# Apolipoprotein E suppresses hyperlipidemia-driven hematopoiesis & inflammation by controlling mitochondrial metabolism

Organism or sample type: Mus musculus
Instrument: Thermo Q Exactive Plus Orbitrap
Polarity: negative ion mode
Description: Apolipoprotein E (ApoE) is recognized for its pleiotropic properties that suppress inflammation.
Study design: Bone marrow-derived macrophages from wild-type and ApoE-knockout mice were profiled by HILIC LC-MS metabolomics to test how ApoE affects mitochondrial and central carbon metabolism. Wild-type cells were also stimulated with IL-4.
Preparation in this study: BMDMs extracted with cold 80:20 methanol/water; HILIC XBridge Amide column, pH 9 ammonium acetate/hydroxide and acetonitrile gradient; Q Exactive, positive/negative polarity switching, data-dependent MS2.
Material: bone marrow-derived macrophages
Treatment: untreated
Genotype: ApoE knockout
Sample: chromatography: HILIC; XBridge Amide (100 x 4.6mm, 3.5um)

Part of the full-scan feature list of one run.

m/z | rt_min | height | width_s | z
386.9860 | 9.82 | 3.0e5 | 39 | -
770.5589 | 9.82 | 2.9e5 | 10 | -
212.0655 | 9.84 | 1.0e6 | 11 | -
238.9940 | 9.84 | 8.6e5 | 52 | -
294.0684 | 9.84 | 4.1e5 | 13 | -
130.0622 | 9.84 | 3.6e5 | 11 | -
376.0721 | 9.84 | 3.5e5 | 15 | -
540.0776 | 9.84 | 2.8e5 | 8 | -
532.0690 | 9.84 | 2.8e5 | 11 | -
300.0135 | 9.84 | 2.6e5 | 8 | -
811.5600 | 9.84 | 2.3e5 | 13 | -
197.0486 | 9.84 | 2.2e5 | 31 | -
731.0162 | 9.87 | 8.8e5 | 47 | -
813.0209 | 9.87 | 4.0e5 | 44 | -
140.9920 | 9.87 | 3.1e5 | 46 | -
458.0749 | 9.87 | 2.9e5 | 15 | -
622.0839 | 9.87 | 2.3e5 | 10 | -
229.0806 | 9.90 | 5.2e5 | 7 | -
386.8252 | 9.90 | 3.1e5 | 8 | -
322.9951 | 9.90 | 2.5e5 | 47 | -
140.8967 | 9.90 | 2.4e5 | 21 | -
71.0139 | 9.90 | 1.3e5 | 11 | -
111.0199 | 9.90 | 1.3e5 | 15 | -
222.3351 | 9.93 | 1.8e5 | 23 | -
259.0909 | 9.95 | 8.6e5 | 10 | -
692.0769 | 9.95 | 6.8e5 | 11 | -
74.0249 | 9.95 | 4.3e5 | 13 | -
651.0122 | 9.95 | 2.2e5 | 37 | -
129.0560 | 9.95 | 2.1e5 | 11 | -
469.0019 | 9.98 | 6.5e5 | 37 | -
774.0813 | 9.98 | 4.5e5 | 13 | -
304.9948 | 9.98 | 3.6e5 | 83 | -
764.0335 | 9.98 | 3.1e5 | 33 | -
487.0022 | 9.98 | 3.0e5 | 47 | -
417.0374 | 9.98 | 1.6e5 | 20 | -
159.0666 | 10.01 | 4.8e5 | 8 | -
304.8786 | 10.01 | 4.5e5 | 31 | -
335.0342 | 10.01 | 2.2e5 | 10 | -
468.7532 | 10.01 | 1.9e5 | 7 | -
223.0053 | 10.03 | 5.4e5 | 73 | -
141.1385 | 10.03 | 4.0e5 | 95 | -
569.0069 | 10.03 | 2.6e5 | 28 | -
387.3047 | 10.03 | 1.8e5 | 24 | -
117.0192 | 10.03 | 1.6e5 | 16 | -
141.3659 | 10.06 | 5.6e5 | 7 | -
82.0034 | 10.06 | 4.6e5 | 13 | -
223.1119 | 10.06 | 4.1e5 | 20 | -
223.0378 | 10.06 | 3.3e5 | 29 | -
222.3322 | 10.06 | 2.8e5 | 65 | -
62.1869 | 10.06 | 1.2e5 | 49 | -
131.0350 | 10.09 | 5.9e5 | 8 | -
223.1397 | 10.09 | 2.7e5 | 59 | -
645.0191 | 10.09 | 1.4e5 | 8 | -
135.0200 | 10.14 | 2.5e5 | 33 | -
390.1023 | 10.17 | 8.9e5 | 13 | -
472.1050 | 10.17 | 6.4e5 | 10 | -
554.1101 | 10.17 | 4.7e5 | 10 | -
220.0828 | 10.17 | 4.1e5 | 11 | -
768.0269 | 10.17 | 3.0e5 | 18 | -
386.9390 | 10.17 | 1.7e5 | 24 | -
136.9915 | 10.17 | 1.6e5 | 24 | -
593.0213 | 10.17 | 1.4e5 | 10 | -
141.3623 | 10.20 | 8.9e5 | 20 | -
785.0217 | 10.20 | 5.0e5 | 10 | -
636.1134 | 10.20 | 2.8e5 | 11 | -
305.1627 | 10.20 | 2.7e5 | 11 | -
718.1182 | 10.20 | 2.6e5 | 8 | -
632.9845 | 10.20 | 2.4e5 | 11 | -
727.0223 | 10.20 | 2.3e5 | 24 | -
445.1864 | 10.20 | 2.1e5 | 6 | -
509.0213 | 10.20 | 1.8e5 | 15 | -
292.0025 | 10.20 | 1.8e5 | 29 | -
388.6008 | 10.20 | 1.4e5 | 16 | -
140.9973 | 10.22 | 1.1e6 | 16 | -
304.8318 | 10.22 | 2.8e5 | 82 | -
141.0475 | 10.22 | 2.6e5 | 18 | -
140.9874 | 10.22 | 2.5e5 | 37 | -
232.9789 | 10.22 | 1.9e5 | 52 | -
686.0219 | 10.25 | 2.8e5 | 34 | -
662.0141 | 10.25 | 2.2e5 | 20 | -
580.0605 | 10.25 | 2.2e5 | 13 | -
648.0490 | 10.28 | 6.8e5 | 11 | -
730.0538 | 10.28 | 3.8e5 | 11 | -
303.9243 | 10.28 | 2.9e5 | 16 | -
222.9003 | 10.28 | 2.5e5 | 24 | -
468.7575 | 10.28 | 1.9e5 | 15 | -
79.5635 | 10.28 | 9.9e4 | 13 | -
238.0308 | 10.31 | 9.5e5 | 10 | -
141.0276 | 10.31 | 8.6e5 | 86 | -
566.0442 | 10.31 | 7.4e5 | 11 | 1
386.8225 | 10.31 | 2.9e5 | 16 | -
241.0305 | 10.31 | 2.7e5 | 78 | -
209.9995 | 10.31 | 2.3e5 | 26 | -
145.0510 | 10.33 | 5.4e5 | 10 | -
140.2399 | 10.33 | 5.1e5 | 11 | -
141.7999 | 10.33 | 4.8e5 | 26 | -
282.0653 | 10.33 | 2.7e5 | 10 | -
701.0266 | 10.33 | 1.7e5 | 42 | -
249.0356 | 10.36 | 3.4e5 | 7 | -
167.0328 | 10.39 | 3.5e5 | 7 | -
